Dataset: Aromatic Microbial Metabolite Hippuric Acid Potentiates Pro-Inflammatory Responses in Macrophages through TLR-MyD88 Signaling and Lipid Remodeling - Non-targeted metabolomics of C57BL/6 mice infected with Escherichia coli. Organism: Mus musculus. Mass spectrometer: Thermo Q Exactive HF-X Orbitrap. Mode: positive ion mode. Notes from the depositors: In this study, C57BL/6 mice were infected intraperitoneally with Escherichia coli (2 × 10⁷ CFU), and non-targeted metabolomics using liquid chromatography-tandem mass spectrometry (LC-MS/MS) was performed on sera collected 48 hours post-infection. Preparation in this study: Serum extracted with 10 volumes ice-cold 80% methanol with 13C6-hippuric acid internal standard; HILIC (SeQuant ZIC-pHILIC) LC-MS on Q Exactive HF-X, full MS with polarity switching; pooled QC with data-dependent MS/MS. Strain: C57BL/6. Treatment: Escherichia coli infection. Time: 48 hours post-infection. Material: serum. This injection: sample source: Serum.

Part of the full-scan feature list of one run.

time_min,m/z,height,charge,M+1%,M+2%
17.99,176.972,4.2e7,-,-,-
17.99,193.998,2.1e7,-,-,-
17.99,104.071,9.5e6,-,-,-
17.99,194.085,7.8e6,-,-,-
18.01,212.096,7.8e7,-,-,-
18.18,176.972,4.1e7,-,-,-
18.35,176.972,4.1e7,-,-,-
18.39,212.096,7.5e7,-,-,-
18.39,194.085,7.3e6,-,-,-
18.50,194.085,7.7e6,-,-,-
18.52,212.096,7.9e7,-,-,-
18.62,176.972,4.2e7,-,-,-
18.64,193.998,2.1e7,-,-,-
18.81,212.096,8.7e7,1,7,4
18.81,176.972,4.2e7,-,-,-
18.81,194.085,8.1e6,1,7,4
18.83,193.998,2.1e7,-,-,-
18.83,352.936,1.1e7,1,3,-
19.05,149.024,1.0e7,-,-,-
19.05,122.082,7.2e6,1,4,-
19.11,104.071,1.0e7,-,-,-
19.11,176.972,9.3e6,-,-,-
19.23,172.134,1.0e7,1,9,-
19.23,104.071,1.0e7,-,-,-
19.25,149.024,1.9e7,-,-,-
19.32,338.342,9.5e6,1,23,3
19.49,104.071,8.0e6,-,-,-
19.59,149.024,8.5e6,-,-,-
19.65,104.071,8.1e6,-,-,-
19.80,212.096,1.5e7,-,-,-
19.80,149.024,8.3e6,-,-,-
19.88,149.024,8.3e6,-,-,-
19.90,104.071,6.9e6,-,-,-
20.07,212.096,1.4e7,-,-,-
20.07,149.024,8.2e6,-,-,-
20.07,104.071,7.0e6,-,-,-
20.17,149.024,7.9e6,-,-,-
20.48,212.096,1.1e7,-,-,-
20.73,212.096,1.0e7,-,-,-
20.84,212.096,1.0e7,-,-,-
20.98,149.024,8.6e6,-,-,-
20.98,239.140,7.0e6,-,-,-
21.15,212.096,1.0e7,-,-,-
21.25,212.096,1.0e7,-,-,-
21.36,149.024,9.0e6,-,-,-
21.44,149.024,8.0e6,-,-,-
21.44,151.097,6.9e6,-,-,-
21.59,212.096,1.1e7,-,-,-
21.59,149.024,8.7e6,-,-,-
21.75,151.097,6.9e6,-,-,-
21.84,212.096,1.1e7,-,-,-
21.84,149.024,8.1e6,-,-,-
21.96,88.076,7.6e6,-,-,-
22.04,104.071,7.1e6,-,-,-
22.07,88.076,8.4e6,1,5,-
22.15,212.096,1.3e7,-,-,-
22.19,88.076,7.9e6,-,-,-
22.31,149.024,8.7e6,-,-,-
22.36,212.096,1.4e7,-,-,-
22.50,104.071,7.8e6,-,-,-
22.52,212.096,1.4e7,-,-,-
22.55,149.024,8.9e6,-,-,-
22.63,239.140,8.3e6,-,-,-
22.69,104.071,8.2e6,-,-,-
22.73,151.097,6.9e6,-,-,-
22.86,239.140,8.2e6,-,-,-
22.98,212.096,1.6e7,-,-,-
22.98,149.024,9.2e6,-,-,-
22.98,239.140,7.8e6,-,-,-
23.04,239.140,7.9e6,-,-,-
23.07,212.096,1.6e7,-,-,-
23.09,104.071,8.7e6,-,-,-
23.17,239.140,7.9e6,-,-,-
23.19,212.096,1.7e7,-,-,-
23.21,149.024,9.1e6,-,-,-
23.27,239.140,8.3e6,-,-,-
23.28,212.096,1.7e7,-,-,-
23.28,151.097,7.3e6,-,-,-
23.42,239.140,7.7e6,-,-,-
23.57,212.096,1.9e7,-,-,-
23.57,239.140,7.8e6,-,-,-
23.61,151.097,7.4e6,-,-,-
23.63,104.071,9.8e6,-,-,-
23.65,239.140,8.0e6,-,-,-
23.74,212.096,1.9e7,-,-,-
23.74,149.024,8.6e6,-,-,-
23.76,239.140,7.8e6,-,-,-
23.84,149.024,8.5e6,-,-,-
23.90,151.097,7.3e6,-,-,-
24.03,104.071,1.1e7,-,-,-
24.03,151.097,7.4e6,-,-,-
24.03,171.113,6.8e6,-,-,-
24.17,212.096,2.2e7,-,-,-
24.17,149.024,8.9e6,-,-,-
24.17,151.097,7.9e6,-,-,-
24.20,171.113,6.9e6,-,-,-
24.26,212.096,2.2e7,-,-,-
24.28,151.097,7.3e6,-,-,-
24.36,171.113,6.8e6,-,-,-
24.38,212.096,2.2e7,-,-,-
24.38,104.071,1.0e7,-,-,-
24.38,149.024,8.4e6,-,-,-
24.53,151.097,7.5e6,-,-,-
24.63,130.160,6.8e6,-,-,-
24.65,212.096,2.4e7,-,-,-
24.65,104.071,1.2e7,-,-,-
24.65,171.113,7.1e6,-,-,-
24.68,130.159,6.8e6,-,-,-
24.70,149.024,8.5e6,-,-,-
24.76,135.102,6.8e6,-,-,-
24.86,212.096,2.5e7,-,-,-
24.86,239.140,8.0e6,-,-,-
24.87,171.113,7.5e6,-,-,-
24.89,130.159,7.2e6,-,-,-
24.99,135.102,7.0e6,-,-,-
25.03,151.097,7.8e6,-,-,-
25.05,212.096,2.6e7,-,-,-
25.18,104.071,1.3e7,-,-,-
25.18,135.102,7.0e6,-,-,-
25.20,149.024,8.0e6,-,-,-
25.24,151.097,7.6e6,-,-,-
25.28,171.113,7.3e6,-,-,-
25.28,130.159,6.8e6,-,-,-
25.35,149.024,8.3e6,-,-,-
25.47,212.096,2.6e7,-,-,-
25.47,104.071,1.4e7,-,-,-
25.47,171.113,7.5e6,-,-,-
25.47,239.140,7.4e6,-,-,-
25.49,149.024,7.5e6,-,-,-
25.56,212.096,2.9e7,-,-,-
25.56,239.140,7.8e6,-,-,-
25.64,149.024,7.9e6,-,-,-
25.70,151.097,8.1e6,-,-,-
25.70,239.140,7.6e6,-,-,-
25.70,171.113,7.3e6,-,-,-
25.76,104.071,1.4e7,-,-,-
25.77,135.102,7.7e6,-,-,-
25.77,239.140,7.5e6,-,-,-
25.83,212.096,2.9e7,-,-,-
